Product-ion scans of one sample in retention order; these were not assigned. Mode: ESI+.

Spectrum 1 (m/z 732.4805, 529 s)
158.9630,80
162.9197,69
177.1169,73
210.0651,69
226.9505,121
265.9641,127
269.8285,80
294.9228,101
337.1111,73
362.9152,70
411.1372,69
417.2213,107
431.9235,73
443.2620,73
445.2600,109
559.4289,85
601.4398,80
626.4075,81
681.1213,76
687.4553,77
691.4299,85
698.4844,999
698.9875,760
699.1232,73
699.2588,130
699.4879,519
699.9907,290
700.1944,78
700.4860,122
700.5235,114
705.8076,70
708.8394,72
712.4810,70
729.5267,224
730.0123,130
730.5233,185

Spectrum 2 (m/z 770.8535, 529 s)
184.9662,125
193.1183,139
217.0650,136
221.1150,164
226.9504,999
227.9466,125
260.2433,142
265.9653,290
281.1714,147
352.8878,128
355.3312,145
360.8662,125
362.9259,643
362.9656,153
373.1930,136
401.9423,225
430.9142,334
469.9202,164
498.9028,228
513.3278,173
563.3959,128
566.8806,175
672.3948,125
683.5261,153
698.9888,242
699.5156,142
702.4861,173
703.4833,164
735.0084,145
746.1806,136
767.0435,139
767.5284,178
767.5782,309
767.6385,228
768.5977,340
769.0520,170

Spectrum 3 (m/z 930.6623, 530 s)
84.9338,135
144.1038,110
183.1076,101
221.1207,99
226.9530,131
265.9666,176
294.9497,150
297.1633,114
319.2422,120
387.9991,114
417.2234,99
532.2864,99
573.4603,103
587.9451,101
592.7910,101
617.4816,138
619.4991,99
656.1341,107
675.9417,114
687.5175,101
705.5398,112
722.4514,114
795.8323,101
824.5719,103
828.8113,101
899.1102,107
900.9297,116
911.2185,112
926.6348,107
927.1638,157
927.6404,307
927.6564,198
928.6615,112
928.7149,165
928.7403,174
930.6602,999

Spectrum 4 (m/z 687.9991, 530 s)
130.9925,128
173.1481,310
205.1151,149
207.1277,146
214.1552,151
217.1886,136
226.9532,214
233.1127,133
265.9652,290
273.2006,190
345.2138,201
362.9286,190
376.1768,128
401.2311,128
403.2265,196
403.2528,177
405.2564,203
419.2414,133
465.3424,143
485.3615,167
538.6789,170
597.4589,146
615.4638,136
621.3084,151
623.0344,133
623.4542,180
629.1143,261
666.7993,156
684.4802,261
685.2132,136
685.4368,355
685.4491,545
685.4888,292
685.5824,206
686.1432,467
686.4690,999

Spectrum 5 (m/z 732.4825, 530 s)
205.1578,62
226.9516,76
236.9842,64
265.9696,78
331.1656,68
353.2549,103
362.4061,65
366.1671,71
399.3185,65
430.9234,103
445.2601,84
447.2700,61
574.0762,62
634.8760,82
638.4853,61
686.1243,62
691.4577,61
698.2664,76
698.4188,110
698.4905,999
698.9874,587
699.0888,66
699.4874,417
699.9187,66
699.9860,199
700.3751,62
700.5032,75
705.8160,62
706.1544,69
706.1913,65
706.8520,76
728.4736,73
729.5228,260
729.7401,69
729.9962,61
730.5380,163

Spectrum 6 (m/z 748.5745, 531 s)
107.0869,150
158.9655,144
164.0719,234
175.9654,167
177.1703,147
187.0701,144
197.9763,150
226.9487,225
233.0797,144
251.0850,320
261.1402,185
269.0948,139
270.9834,139
275.0937,170
335.2198,139
365.1328,141
369.2072,144
377.2285,150
403.2239,182
446.2698,162
475.2039,162
575.3537,162
625.3688,141
693.3474,165
709.3784,485
710.3766,508
710.5416,144
711.3823,245
712.4032,205
716.0060,156
744.5289,139
745.0163,173
745.2105,185
745.5240,335
746.5330,271
748.5716,999

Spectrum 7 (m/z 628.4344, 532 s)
176.9850,37
216.1028,33
226.9488,58
280.3524,35
292.9765,34
343.1909,36
347.2123,50
560.3101,37
567.8709,35
598.2319,36
603.6816,39
609.0824,33
610.3589,36
619.4066,33
625.4705,34
625.9388,33
626.4305,46
626.4913,54
626.7023,42
628.4378,999

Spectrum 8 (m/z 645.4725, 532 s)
123.0424,178
129.9895,355
135.1186,127
139.0296,146
193.1989,171
226.9528,330
229.0683,162
233.0764,212
239.9627,136
261.1852,149
265.9531,140
265.9774,146
299.2689,136
304.9820,140
322.2525,127
327.2188,152
331.1471,133
331.1837,127
333.1693,438
337.1046,159
345.1959,184
347.2196,133
350.1970,140
360.2356,162
361.1887,133
362.1979,143
363.2166,197
363.2583,130
518.3514,146
539.2928,152
633.9213,130
642.1735,130
643.4424,228
643.5212,212
643.7919,127
645.4698,999

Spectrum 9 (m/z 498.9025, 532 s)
129.9885,104
158.9638,481
158.9999,125
160.9717,101
163.9012,77
171.0728,58
184.8882,88
185.1533,167
191.1028,106
226.9507,999
227.9585,226
228.9540,135
243.1303,104
245.2743,66
254.9786,128
259.1357,130
265.9563,69
294.9365,109
296.9927,133
318.8704,66
327.1037,61
359.3125,88
362.9206,101
366.1404,104
417.3138,101
433.0617,74
433.3017,72
435.2327,90
455.2788,109
455.3128,90
467.8078,101
496.2576,85
496.3307,77
496.8314,165
497.1860,133
497.2303,80

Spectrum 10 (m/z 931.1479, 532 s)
88.0873,119
115.1064,124
133.0671,106
142.0848,108
151.1144,103
199.1615,117
225.1041,119
226.9518,257
235.1603,108
265.9611,139
329.0918,108
335.9957,106
344.1949,149
405.3409,103
409.2615,103
446.3581,106
454.3416,103
511.2773,110
520.2591,108
689.0964,106
762.5828,130
772.4655,110
798.5853,146
848.9034,160
860.5793,182
864.6412,115
878.5893,115
894.1170,130
897.6797,121
909.9366,106
927.5820,117
927.6633,299
927.7182,218
928.6345,230
928.6968,164
931.1563,999

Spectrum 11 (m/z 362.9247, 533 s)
135.1046,227
145.0963,227
149.0145,202
158.9636,729
159.9589,288
175.8175,159
178.9211,208
183.0998,147
186.2260,319
191.7917,215
197.1516,202
210.0249,319
217.2586,184
221.7571,227
223.1035,300
226.9523,999
239.1068,147
243.0908,202
249.1569,374
262.1207,215
266.1473,196
295.0354,196
297.0025,165
304.2354,159
304.9850,251
307.2214,208
317.2000,233
319.1896,264
333.1583,141
355.7552,294
360.1757,300
360.3266,251
361.1718,331
361.2322,165
361.2647,331

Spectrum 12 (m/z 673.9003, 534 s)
129.9886,579
158.9689,431
175.9283,278
192.8975,284
197.9717,319
198.9284,289
209.1153,278
221.9822,313
226.9490,573
265.1070,301
265.9601,999
333.1909,301
335.2484,278
347.2186,307
360.9610,366
361.1910,289
361.2406,272
362.2315,289
365.1434,366
389.2260,473
401.2289,857
416.3267,284
447.3872,313
469.9316,331
470.2661,278
472.9563,278
511.4249,278
524.8310,295
607.4834,343
628.4238,378
650.7469,295
654.8061,284
670.6230,301
671.4919,703
672.0075,455
672.1274,301

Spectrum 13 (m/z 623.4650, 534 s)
54.0049,70
77.8987,87
88.1075,93
103.8622,73
113.9145,82
123.1218,90
144.0958,105
145.1009,162
145.1464,79
146.0990,72
147.1185,110
158.1122,124
158.9618,66
159.1153,116
172.1428,85
186.1389,69
199.1482,76
201.1639,88
211.0946,999
212.1002,210
213.1616,92
218.9203,70
220.2079,67
227.1864,72
231.0582,73
255.2192,73
269.2180,127
311.2904,198
312.0851,66
391.2998,67
395.3644,380
455.3666,78
524.8530,72
536.3585,75
559.4944,69
623.4704,618

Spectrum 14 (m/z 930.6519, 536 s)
69.9948,127
90.9730,122
122.0339,122
130.9852,119
158.9657,143
226.9492,275
258.1404,124
265.0709,124
265.9608,119
278.1452,127
362.9223,122
384.9185,122
390.1991,122
417.2921,130
448.9691,122
451.2979,135
454.9082,153
540.4091,148
568.3098,151
576.3108,122
605.8849,159
641.5013,130
681.4684,132
713.5529,148
748.5865,132
863.9661,132
897.7088,140
926.7160,180
927.1907,185
927.6459,280
927.7078,460
928.1518,166
928.6108,272
928.7003,420
928.8833,164
930.6553,999

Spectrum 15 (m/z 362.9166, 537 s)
64.9423,372
90.9768,578
93.1269,305
140.1050,347
158.9592,272
185.1743,372
210.1369,322
217.1175,388
222.0440,289
226.9458,999
226.9897,305
227.9488,446
228.2257,305
239.1187,380
241.1554,322
243.0946,405
252.3018,206
253.1079,272
291.1643,314
295.9201,363
297.1219,289
304.1689,347
316.2225,231
324.1997,396
337.7061,264
344.3597,372
360.3712,198
361.1359,297
361.1843,570
361.2680,330

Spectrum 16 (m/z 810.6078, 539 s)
95.0828,93
129.9888,220
134.1078,93
135.0582,75
158.9629,261
159.1179,85
184.8985,74
226.9491,184
255.0604,85
255.1589,83
259.1664,149
265.9635,77
279.1544,152
333.9458,77
344.2050,83
345.2128,85
362.9428,75
407.7212,83
430.0863,75
430.9032,85
467.2304,85
470.9254,80
495.7580,79
501.3241,104
506.1229,75
507.3192,83
531.3298,106
615.3881,87
618.4254,79
655.4821,123
694.1774,80
701.4891,79
748.5782,106
784.5422,87
808.5714,103
810.6068,999

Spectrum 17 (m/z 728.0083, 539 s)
209.1208,104
233.1172,112
250.2658,112
262.2587,282
265.9682,106
321.1745,106
345.1980,102
354.8889,138
389.2298,112
392.0200,108
401.2229,140
416.2126,127
417.2293,119
418.0847,106
443.0191,102
529.5073,165
547.5219,138
581.3869,112
593.4482,146
652.5175,106
658.4789,104
685.4370,125
686.4286,240
695.2098,127
698.4818,112
699.0190,129
705.8174,112
708.5721,117
709.4954,134
724.8351,191
725.1649,144
725.5123,172
725.6411,127
725.8369,112
726.4979,308
728.0096,999

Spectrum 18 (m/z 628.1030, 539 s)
117.0750,84
122.1087,56
226.9509,171
265.1682,62
265.9750,67
283.0516,57
317.1729,76
325.9853,57
326.2797,61
333.1832,62
343.2128,131
345.2036,66
346.2037,60
347.2277,62
352.1448,57
374.2346,71
404.3036,69
423.2151,58
524.5342,58
551.7189,57
559.5142,56
560.4309,56
569.8754,74
589.4116,63
593.9194,82
609.7484,84
610.4162,70
615.9357,71
619.4148,56
624.4877,58
625.6262,106
626.4421,67
626.5156,62
628.1007,999

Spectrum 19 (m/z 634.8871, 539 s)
86.0111,54
137.0919,60
158.9619,217
165.1301,65
197.9709,54
226.9502,999
265.1358,55
277.1315,58
283.2448,54
295.2297,106
321.1780,65
326.2259,64
348.2192,71
361.2304,59
362.2310,54
362.9298,212
363.9018,80
366.1470,54
401.9417,68
411.3775,57
413.3778,62
430.9170,96
430.9775,60
450.2090,65
478.6548,58
504.4110,57
577.9114,62
591.3925,68
592.3358,66
609.7237,80
610.3867,54
629.7161,62
631.4601,57
631.5587,55
631.9497,55
632.7635,66

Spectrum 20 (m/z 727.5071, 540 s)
123.0817,49
129.9859,75
158.9592,66
226.9528,100
262.2498,60
266.9681,41
294.9347,52
321.1686,44
377.2454,39
445.2273,40
497.3928,49
557.4596,39
573.4218,40
589.9038,39
599.4172,46
659.4810,47
661.4714,55
685.4372,166
686.4288,53
687.1798,46
692.4964,43
705.1960,41
707.5001,50
707.7117,45
708.5718,40
719.2690,43
719.3170,45
719.5890,45
721.8364,43
723.5648,44
724.4740,43
724.8356,80
725.1671,250
725.4985,162
725.8336,45
727.5082,999

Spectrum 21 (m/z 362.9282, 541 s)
65.9735,171
69.9466,171
71.0770,103
90.9749,110
105.0327,153
125.1152,121
158.9647,999
159.1448,107
159.9712,100
181.0977,135
196.1028,267
207.9377,117
226.9539,309
227.0257,156
230.0527,78
243.0989,117
243.1295,117
251.1346,135
253.1111,128
256.1221,117
278.1618,142
295.1407,149
305.2450,121
311.1793,82
311.9234,149
317.2063,107
323.1659,164
340.0598,121
359.3000,68
360.3184,121
360.3826,203
360.7413,85
361.1871,178
361.2258,267
361.2702,110

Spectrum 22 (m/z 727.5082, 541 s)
158.9633,32
226.9610,38
405.2120,22
417.2162,24
465.0500,21
469.9253,32
626.4476,22
642.7922,21
645.4618,22
661.4642,54
675.4459,21
685.4272,54
686.4528,31
705.4842,23
705.8312,37
706.1556,31
706.4770,22
706.8086,20
708.9987,22
720.0755,22
723.6840,21
723.9186,22
724.5678,53
724.6054,29
724.8375,34
725.0215,25
725.1762,69
725.5099,67
725.5720,52
725.7355,26
727.5086,999

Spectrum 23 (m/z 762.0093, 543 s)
92.0787,84
129.9864,96
151.0730,92
158.9617,91
198.9794,86
216.1527,79
226.9530,102
243.9373,132
291.0061,83
305.1455,107
312.9440,81
318.2106,91
330.7174,96
362.9344,106
365.1325,86
421.2310,92
485.2701,102
694.8560,87
705.8011,87
721.0330,87
726.1625,79
726.4981,84
727.5078,999
728.0054,631
728.1357,89
728.5162,446
729.0085,137
729.0840,87
729.9110,83
729.9861,87
731.9825,81
739.8525,94
758.5688,180
758.6519,84
759.5518,282
760.0503,106

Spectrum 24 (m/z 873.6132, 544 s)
147.8274,137
226.9491,820
295.9409,137
319.2212,161
362.9261,334
371.2404,149
391.2332,137
391.9768,137
401.9432,298
427.2335,164
430.9149,249
434.2532,167
469.9261,371
476.5171,164
498.9051,191
531.4656,179
537.9440,137
559.5138,310
579.9545,137
587.3523,143
591.2186,146
605.9171,219
615.4570,137
639.5091,176
702.8804,143
705.5768,140
728.5142,143
810.6048,586
811.6006,261
849.1736,146
869.6301,197
870.7130,164
871.5398,328
871.6085,280
871.6504,556
873.6183,999

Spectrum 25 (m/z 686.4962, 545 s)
92.0688,95
129.9882,89
185.1312,97
186.9918,117
200.9526,89
207.1043,86
226.9532,111
243.9458,89
265.9617,88
295.2913,89
304.9779,86
313.2032,95
375.1816,143
399.2120,152
401.2297,987
402.2332,256
403.2440,219
414.2597,99
430.9085,95
469.9200,115
479.3992,86
518.4860,95
545.4087,86
554.4407,89
555.0355,91
617.4800,99
639.3784,84
666.7947,100
667.1171,106
667.4584,159
667.9885,95
682.4608,91
683.9535,99
684.4919,184
686.4995,999

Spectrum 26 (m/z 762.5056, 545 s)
147.0789,94
158.9629,99
190.1784,90
209.2445,90
226.9528,128
248.2160,96
265.9660,90
267.1828,88
271.8410,92
273.2164,99
335.2226,88
337.2206,99
365.1236,207
417.2275,94
420.8909,97
421.2255,126
430.9186,105
437.2583,94
494.1435,92
620.4547,90
622.9535,105
705.8832,96
715.4777,101
720.7955,94
727.5077,999
728.0071,931
728.1944,90
728.5103,487
728.8630,92
729.0076,404
729.5148,155
730.0135,90
758.6019,121
759.5633,171
759.8544,90
760.5569,281

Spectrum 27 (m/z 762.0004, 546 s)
183.1284,87
191.1029,96
223.1231,87
226.9488,152
283.2546,89
294.9280,187
323.0540,98
339.4063,94
362.9252,227
365.1298,138
420.2408,103
421.2358,131
438.1094,93
453.9912,112
454.3006,100
485.2971,157
554.9068,87
595.8765,105
676.4716,103
726.4868,96
727.5058,797
728.0074,999
728.0920,98
728.5046,678
729.0130,180
729.5247,87
739.8362,107
740.8696,115
742.8572,103
745.2925,91
757.5754,98
758.5411,89
758.5787,210
759.5606,238
759.5777,349
760.1309,100

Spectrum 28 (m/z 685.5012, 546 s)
98.9662,69
140.0811,109
151.1110,86
158.1500,74
197.9974,74
203.0657,69
214.2027,71
226.9537,153
245.1824,69
248.1461,76
265.9626,116
292.1652,72
309.2801,69
320.9026,68
325.8764,80
343.2194,94
344.2480,69
348.2031,99
359.2052,71
362.9356,69
369.1347,69
375.2169,77
379.8742,76
387.7469,88
399.2174,134
401.2284,999
401.9274,109
402.2325,188
403.2662,77
429.2632,100
491.2903,76
667.4874,83
681.4974,82
682.5048,103
683.9653,82
685.4918,476

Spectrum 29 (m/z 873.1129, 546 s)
110.1365,106
130.9871,106
226.9512,525
265.9660,283
279.1201,120
304.9789,124
351.2001,129
361.1935,120
362.9276,297
395.3682,184
401.9409,159
429.9157,122
430.9100,297
431.9105,113
474.9582,101
499.3310,110
537.9009,290
559.5272,216
560.5296,117
578.3539,108
595.4737,110
602.4326,131
605.8901,115
634.8542,140
673.8761,127
702.8549,122
741.8712,255
770.8587,117
803.5638,104
810.5816,106
810.6395,124
838.8372,104
839.0777,108
869.6490,212
870.6243,347
873.1103,999

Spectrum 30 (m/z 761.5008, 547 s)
158.9620,74
175.0326,81
177.0985,116
185.1557,86
223.1538,83
226.9545,228
245.2365,86
265.9607,81
339.1149,78
353.9534,98
395.3621,76
420.8801,101
423.1991,91
445.2992,81
463.2122,83
506.6737,73
634.1854,103
663.8685,78
697.4877,74
706.4999,74
716.8936,89
724.5056,88
727.5094,781
728.0134,999
728.4111,84
728.5111,368
729.0123,250
729.5076,81
736.1771,86
737.8344,76
739.5216,81
757.5674,224
758.5319,135
758.5838,101
759.1972,73
759.5710,203

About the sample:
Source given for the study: Homo sapiens
MS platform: maXis
Preparation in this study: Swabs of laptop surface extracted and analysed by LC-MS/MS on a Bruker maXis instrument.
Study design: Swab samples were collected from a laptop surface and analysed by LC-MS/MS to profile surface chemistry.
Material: laptop surface swab
Setting: laptop surface
Data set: laptop v3
Tags: Laptop
Accession: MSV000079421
